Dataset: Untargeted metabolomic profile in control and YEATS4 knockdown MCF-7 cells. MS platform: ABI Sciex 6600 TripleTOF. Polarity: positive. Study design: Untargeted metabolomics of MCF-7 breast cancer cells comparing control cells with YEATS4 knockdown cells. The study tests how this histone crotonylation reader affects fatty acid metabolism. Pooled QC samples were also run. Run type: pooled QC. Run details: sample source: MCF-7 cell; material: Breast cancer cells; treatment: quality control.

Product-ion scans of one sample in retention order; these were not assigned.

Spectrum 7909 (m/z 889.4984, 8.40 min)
strong (>30%): 889.495 78.875 172.104 288.272 353.303 537.022 595.446 177.227 178.141 184.784 186.976 238.115 241.213 248.133 267.050 272.163 274.142 429.046 431.150 441.197 442.361 444.225

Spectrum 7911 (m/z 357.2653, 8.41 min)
strong (>30%): 357.263
medium (5-30%): 84.083 72.082 70.064 142.090 229.166 242.161 124.081 152.074 298.187 129.111 170.090 184.085
weak (<5%): 60.083 86.100 96.080 101.110 270.192 110.106 112.055 128.077 144.126

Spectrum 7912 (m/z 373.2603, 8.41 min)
strong (>30%): 100.078 343.245 228.180 136.066 72.081 123.061 245.158 88.082 158.086 184.076 234.918 314.187 357.253
medium (5-30%): 46.067 60.087 70.068 84.086 85.076 98.992 101.106 112.080 207.125

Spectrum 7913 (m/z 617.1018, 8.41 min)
strong (>30%): 156.087 183.080 288.136 488.123 44.050 110.076 131.083 155.084 185.097 201.096 241.113 255.149 289.134 398.208 420.824 423.811 452.229 452.776 542.158 556.651 573.017 261.132

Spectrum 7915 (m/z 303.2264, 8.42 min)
strong (>30%): 240.116 61.062 127.103 132.968 155.190 156.855 170.060 202.231 205.768 241.117 274.093 184.904 188.103 189.055 191.221 192.087 193.928 195.092 203.835 204.038 204.831 209.014

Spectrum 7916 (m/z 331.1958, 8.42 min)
strong (>30%): 72.082 98.989 156.157 185.072 284.146 84.086 85.082 97.055 122.048 129.104 180.150 182.075 184.077 195.790 199.074 203.093 217.094 287.170 314.049 322.895
medium (5-30%): 50.006 205.955

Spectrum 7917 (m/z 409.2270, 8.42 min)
strong (>30%): 164.938 226.117 59.948 70.064 84.083 129.146 180.110 185.114 208.101 228.167 243.023 250.992 254.202 284.128 289.021 289.181 311.110 331.206 346.245 350.029 391.213 393.206

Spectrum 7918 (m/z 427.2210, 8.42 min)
strong (>30%): 244.052 350.040
medium (5-30%): 86.095 97.030 122.071 136.070 171.160 368.048 427.222 104.109 124.070 128.035 130.053 137.082 198.097 200.952 231.044 232.240 236.089 243.278 298.065 305.985

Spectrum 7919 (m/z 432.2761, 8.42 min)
strong (>30%): 175.124 129.111 397.235 415.249
medium (5-30%): 84.084 112.090 133.090 158.096 185.173 258.132 277.131 286.206 341.147 412.416 138.149 147.079 177.118 187.016 194.953 198.131 204.104 205.170

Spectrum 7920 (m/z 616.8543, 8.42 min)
strong (>30%): 183.080 488.125 102.065 130.058 432.280
medium (5-30%): 164.161 170.058 185.087 188.933 201.103 221.109 222.059 229.890 288.133 291.005 318.090 326.986 327.190 332.335 341.069 355.318 356.089

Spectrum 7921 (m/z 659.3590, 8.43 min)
strong (>30%): 659.350
medium (5-30%): 356.368 424.004 617.103 650.338 141.156 147.120 181.863 187.926 190.998 197.125 227.041 239.927 241.778 257.017 268.220 269.189 272.743 325.154 345.122 355.180 372.307

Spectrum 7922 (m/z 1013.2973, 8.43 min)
strong (>30%): 1009.885 1010.086 1010.291 98.984 132.103 649.446 1010.483
medium (5-30%): 155.084 167.024 190.134 204.932 210.245 286.984 303.135 355.331 444.251 452.536 453.197 454.997 484.187 489.971 491.332

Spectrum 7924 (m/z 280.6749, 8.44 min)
strong (>30%): 60.047 84.086 150.031 151.031 149.031 244.922 102.062 136.064 129.104
medium (5-30%): 115.086 70.069 98.062 262.936 263.191 57.071 136.940 162.944 172.113 203.051 204.138 98.976 126.061

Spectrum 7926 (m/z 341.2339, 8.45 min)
strong (>30%): 70.067 263.951 46.066 244.175 109.032 127.043 86.097 98.984 262.952 129.106
medium (5-30%): 147.119 323.024 84.082 214.958 281.966 81.036 87.101 112.053 130.090 185.084 207.016 226.165

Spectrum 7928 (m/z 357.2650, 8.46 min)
strong (>30%): 357.263 142.089
medium (5-30%): 229.164 84.082 72.081 70.067 124.079 224.145 298.184 152.078 170.087 242.157
weak (<5%): 270.186 207.121 101.110 129.106 173.134 225.141 226.167 58.067 60.084 168.097

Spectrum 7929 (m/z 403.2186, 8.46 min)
strong (>30%): 258.193 403.215 332.137
medium (5-30%): 72.083 187.110 288.143 359.226 156.157 357.271
weak (<5%): 185.087 262.148 305.030 349.194 70.064 84.082 242.157 286.157 367.196 385.205 98.094 112.116 117.077

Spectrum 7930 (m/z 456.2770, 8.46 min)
strong (>30%): 456.272 332.148
medium (5-30%): 72.081 84.082 147.119 187.114 196.816 214.040 223.880 276.163 295.218 359.212 439.253 123.041 127.114 127.916 130.095 131.049 136.067 138.033 142.980 144.952

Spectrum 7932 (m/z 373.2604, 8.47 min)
strong (>30%): 373.259 343.250 100.078 88.078
medium (5-30%): 245.158 158.087 70.067 314.187 140.073 84.082 123.058 244.184 58.066 136.064 186.081
weak (<5%): 60.085 128.070 129.108 156.076 215.148 228.180 242.159

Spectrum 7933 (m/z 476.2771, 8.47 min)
strong (>30%): 70.067 89.061 129.108 133.093 141.103 201.092 221.094 363.184 369.133 45.034 84.086 110.076 169.098 177.111 207.038 218.160 225.811 226.128 240.138 281.061 298.852 326.141

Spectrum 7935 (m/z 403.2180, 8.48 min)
strong (>30%): 258.191 403.218 332.140
medium (5-30%): 187.114 156.155 288.143 357.220 72.084 305.028 349.178
weak (<5%): 359.223 85.078 228.178 385.208 280.127 290.165 262.142 286.145

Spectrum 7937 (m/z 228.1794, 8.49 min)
strong (>30%): 70.066 141.056 46.069 60.048 84.082 98.979 138.157 145.018 157.087 210.103 145.965 147.119 152.080 153.884 154.060 155.904 156.111 159.052 161.061 161.827 161.961 164.944

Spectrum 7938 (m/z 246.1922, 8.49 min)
strong (>30%): 100.080 117.106
medium (5-30%): 58.066 246.191 84.084 118.089 60.083 82.068
weak (<5%): 98.100 128.075 59.074 85.054 169.101 127.089

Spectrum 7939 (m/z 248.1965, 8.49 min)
strong (>30%): 100.078 117.106
medium (5-30%): 246.193 84.082 118.110 58.065 60.081 101.083 102.082 127.091 183.160 248.193
weak (<5%): 59.072 82.066 110.060 119.111 124.078 128.070 137.067 152.078 170.086 201.161

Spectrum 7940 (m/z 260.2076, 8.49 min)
strong (>30%): 84.082 100.078 144.105 98.976
medium (5-30%): 171.154
weak (<5%): 72.050 58.066 114.069 54.986 112.111 136.941 140.007 186.120

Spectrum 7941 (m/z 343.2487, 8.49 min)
strong (>30%): 84.083 144.109
medium (5-30%): 98.979 100.078 156.065 72.084 87.098 97.028 136.942 153.039 169.096 240.241 245.059 266.020 281.229 283.039 285.140 214.119 214.234 214.872 216.151 216.751

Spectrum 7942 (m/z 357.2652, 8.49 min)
strong (>30%): 357.260 70.067
medium (5-30%): 72.082 229.164 84.083 142.088 242.157 124.076
weak (<5%): 270.187 101.110 152.074 207.125 298.191 127.122 129.111 168.096 170.088 224.152 280.176 58.065 60.084 86.099

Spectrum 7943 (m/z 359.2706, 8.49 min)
strong (>30%): 357.263 185.084 359.269 184.076 70.070 71.076 72.080 229.155 231.172 322.911
medium (5-30%): 87.098 110.063 123.850 129.931 140.943 142.095 143.024 166.021 175.124 207.091 242.170 261.126

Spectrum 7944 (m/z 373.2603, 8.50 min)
strong (>30%): 373.257 245.160 343.245 100.078
medium (5-30%): 88.078 158.088 314.179 60.082 84.083 129.108 130.092 147.117 242.161 244.171 47.066 58.070 70.070 123.058 128.078 136.062 140.085 156.067

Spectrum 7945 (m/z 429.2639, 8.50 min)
strong (>30%): 137.071 373.249 136.065 246.187 283.027 309.123 343.245 349.092
medium (5-30%): 51.922 73.028 91.858 98.019 122.075 123.056 165.875 244.028 297.995 300.117 349.927 369.673 274.321 274.995

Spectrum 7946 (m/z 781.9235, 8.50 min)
strong (>30%): 104.054 685.571 44.050 70.066 84.078 89.122 102.056 137.822 148.904 149.014 160.131 169.136 186.127 201.140 226.128 229.121 260.114 261.110 269.164 349.034 395.277 429.302

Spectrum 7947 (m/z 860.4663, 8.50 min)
strong (>30%): 860.466 71.012 120.084 549.743 679.422 682.414 176.026 176.195 181.977 183.116 193.221 251.120 254.283 260.100 260.998 261.162 312.908 481.075 506.592 615.387 616.311 638.537

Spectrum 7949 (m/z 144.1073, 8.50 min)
strong (>30%): 84.084
weak (<5%): 42.035 55.059 70.068 144.109

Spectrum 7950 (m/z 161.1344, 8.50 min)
strong (>30%): 72.082 84.083

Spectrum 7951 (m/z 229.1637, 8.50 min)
strong (>30%): 84.083 72.083
medium (5-30%): 183.146 58.064 60.084 70.066 71.073 98.046 103.084 109.086 146.923 187.083 149.048 152.073 152.805 155.121 158.949 160.062 163.031 165.191 169.099 173.162

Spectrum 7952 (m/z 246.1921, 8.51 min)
strong (>30%): 100.078 117.106
medium (5-30%): 58.066 246.191 84.083 60.082
weak (<5%): 118.089 82.066 128.075 169.101 85.056 170.086 127.089

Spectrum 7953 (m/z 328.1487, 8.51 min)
strong (>30%): 117.106 100.078
medium (5-30%): 246.193 58.068 257.067 84.086 180.074 57.071 72.081 118.088 138.065 59.072 60.079 86.095 98.100 98.989 127.088 128.077 152.073 156.064 166.126 198.084

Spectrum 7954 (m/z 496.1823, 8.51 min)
strong (>30%): 246.193
medium (5-30%): 70.064 352.194 436.836 60.046 64.915 90.058 100.080 161.100 169.915 177.038 178.012 184.072 213.167 221.998 226.276 237.196 243.905 247.085 252.174 269.312 276.322

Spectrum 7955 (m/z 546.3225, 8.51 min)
strong (>30%): 546.328
medium (5-30%): 418.225 529.286 528.310 129.111 246.193 278.964 340.234
weak (<5%): 46.067 102.975 113.973 123.884 184.824 193.805 207.170 221.128 270.191 277.815 293.940 301.174 312.900 318.830

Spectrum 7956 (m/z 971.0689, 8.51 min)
strong (>30%): 230.129 395.660 546.324 585.253 125.057 169.976 179.022 186.941 197.888 285.176 308.113 317.742 392.040 409.221 425.226 462.441 482.121 493.659 494.515 502.693 503.790 511.853

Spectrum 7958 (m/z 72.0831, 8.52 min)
strong (>30%): 57.060 43.518 63.305 72.087 41.997 47.009 49.040 50.916 51.955 52.911 53.799 54.025 55.165 55.282 55.825 55.956 57.288 57.846 58.351 58.693 59.104 59.796

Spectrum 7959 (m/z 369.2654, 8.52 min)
strong (>30%): 369.268
medium (5-30%): 84.080 130.087 241.167 98.067 110.086 147.930 175.121 184.091 195.989 202.893 213.061 336.187 228.822 228.990 230.946 234.878 236.023 239.942 242.146 245.002 249.883

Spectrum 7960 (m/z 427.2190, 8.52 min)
strong (>30%): 244.050 122.075 136.066 100.081 368.049 86.104 171.156 359.719 369.257
medium (5-30%): 70.058 107.060 120.018 120.868 124.094 128.042 137.077 149.045 173.055 177.006 200.952 233.220 240.147

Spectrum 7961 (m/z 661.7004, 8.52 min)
strong (>30%): 72.084 70.066 104.054 129.106 84.047 86.103 102.058 136.084 243.081 260.116 618.414 69.068 201.132 261.117 528.508 544.346 643.344
medium (5-30%): 199.195 200.146 203.062 213.090 214.166

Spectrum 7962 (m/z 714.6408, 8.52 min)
strong (>30%): 654.086 260.114 70.067 86.099 104.056 102.055 72.082 682.664
medium (5-30%): 84.046 129.108 201.130 149.079 229.128 654.284 546.124 373.197 243.092 300.124 546.331 546.535 602.376 56.051

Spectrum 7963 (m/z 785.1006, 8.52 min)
strong (>30%): 726.540
medium (5-30%): 260.114 726.866 726.662 70.068 72.081 602.721 715.063 724.844 726.984 727.097 753.199 753.438 203.068 218.116 224.929 229.088 233.123 236.755 237.827 245.092 257.144

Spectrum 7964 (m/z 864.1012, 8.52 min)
strong (>30%): 785.095 864.103 161.134 758.326 784.910 834.955 846.078 859.713 187.110 226.075 232.739 238.241 374.230 375.991 378.349 384.133 389.016 410.248 462.804 477.912 485.692 508.577

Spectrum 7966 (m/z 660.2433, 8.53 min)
strong (>30%): 72.082 84.046 102.058 70.068 86.100 104.055 129.109 149.081 187.149 260.116 373.203 640.172
medium (5-30%): 56.053 73.085 87.109 120.084 131.121 136.082 186.129 189.101 197.130 214.160

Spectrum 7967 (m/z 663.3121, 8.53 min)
strong (>30%): 70.067 102.059 129.103 56.051 86.104 101.073 104.059 149.077 183.124 226.062 260.111 467.991 546.259 602.373 661.428
medium (5-30%): 181.104 185.103 186.129 187.139 201.128 203.068 207.135

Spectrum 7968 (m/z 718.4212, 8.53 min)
strong (>30%): 70.066 102.055 86.102 104.058 56.050 72.081 84.044 129.103 201.128 212.161 260.127 308.096 510.808 546.321 663.425 663.715 686.407
medium (5-30%): 182.083 186.100 187.147 442.311 442.816

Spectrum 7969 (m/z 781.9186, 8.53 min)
strong (>30%): 781.913
medium (5-30%): 104.056 260.116 70.066 72.081 84.084 86.099 87.101 102.061 129.108 149.081 159.077 261.123 373.203 520.272 603.035 656.702 659.843 678.737 682.914 717.353 718.336

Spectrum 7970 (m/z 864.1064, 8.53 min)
strong (>30%): 781.736
medium (5-30%): 820.227 864.103 72.083 336.906 508.026 780.012 782.007 820.472 820.601 163.029 186.221 187.235 192.046 218.177 218.960 250.114 258.123 260.111 300.139 322.721 468.231

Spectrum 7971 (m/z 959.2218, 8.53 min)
strong (>30%): 864.098 719.644 781.936 864.210 864.334 940.624
medium (5-30%): 177.893 184.081 197.236 216.836 233.843 245.180 249.959 366.971 397.664 421.159 422.802 488.598 491.585 492.832 496.461 502.284

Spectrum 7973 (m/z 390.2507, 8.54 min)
strong (>30%): 373.222 258.950 302.153 59.958 91.901 147.081 177.098 319.189 325.218 376.424
medium (5-30%): 254.938 255.061 255.796 256.099 263.963 264.173 267.194 267.748 267.889 269.972 270.291 271.156

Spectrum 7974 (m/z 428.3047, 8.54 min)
strong (>30%): 136.066
medium (5-30%): 348.081 428.307 97.033 280.186 329.898 369.238
weak (<5%): 70.062 72.083 119.041 167.959 210.072 214.215 216.002 228.924 245.013 250.110 330.082 357.247 247.198 250.263 251.848

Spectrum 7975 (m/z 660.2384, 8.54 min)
strong (>30%): 70.064 84.044 102.055 72.087 86.100 104.055 129.106 136.082 564.350 56.051 60.047 85.086 110.078 120.083 149.075 187.076 243.131 260.116 373.205 428.295 485.295 492.286

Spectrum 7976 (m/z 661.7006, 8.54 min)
strong (>30%): 102.058 129.106 70.066 72.082 84.050 86.100 104.054 187.151 229.132 243.087 260.121 546.325 564.047 584.346
medium (5-30%): 149.077 157.098 197.140 200.138 201.120 234.178 267.011 282.109

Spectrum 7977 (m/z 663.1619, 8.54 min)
strong (>30%): 86.096 102.055 56.051 72.083 84.048 104.056 129.105 149.079 260.123 498.771
medium (5-30%): 186.127 187.147 189.924 193.057 196.203 202.921 215.148 229.130 241.130 261.151 268.153 320.151

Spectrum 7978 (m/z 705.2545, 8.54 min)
strong (>30%): 72.083 102.058 260.125 392.438 523.521 654.151 702.257 703.423 104.056 136.080 149.070 153.893 159.856 183.122 201.132 206.093 209.216 213.110 215.136 217.911 240.967 243.079

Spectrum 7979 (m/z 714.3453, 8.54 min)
strong (>30%): 654.090 72.082 104.055 86.099 70.068 260.111 102.056 84.048 129.108 149.077 656.374 682.414
medium (5-30%): 201.126 215.146 602.373 682.679 87.056 187.156 203.072 229.128 244.092 373.208

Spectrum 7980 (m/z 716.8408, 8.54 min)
strong (>30%): 70.068 86.098 129.103 260.116 72.084 104.055 149.077 654.079 682.418 84.046 102.065 229.128 261.128 373.211 383.178 442.311 527.339 546.535 602.387 617.904 619.354 621.041

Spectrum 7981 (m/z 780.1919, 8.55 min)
strong (>30%): 104.059 716.668 70.068 102.059 129.101 260.118 84.047 86.100 87.101 98.063 136.079 186.125 201.134 229.124 300.139 373.208 635.724 674.500 679.404 682.906 715.164 726.760

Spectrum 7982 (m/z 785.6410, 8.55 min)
strong (>30%): 663.834 726.768 779.929 70.062 72.083 84.082 136.079 191.126 197.069 229.117 244.151 260.123 344.183 392.811 410.177 427.746 436.225 443.426 498.407 538.169 541.830 576.386

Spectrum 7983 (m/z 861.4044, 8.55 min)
strong (>30%): 785.552 147.112 496.239 678.744 727.105 779.917 785.725 822.349
medium (5-30%): 249.867 256.057 260.121 270.159 341.828 356.167 357.949 367.930 373.186 376.217 385.821 411.008 423.498 425.038
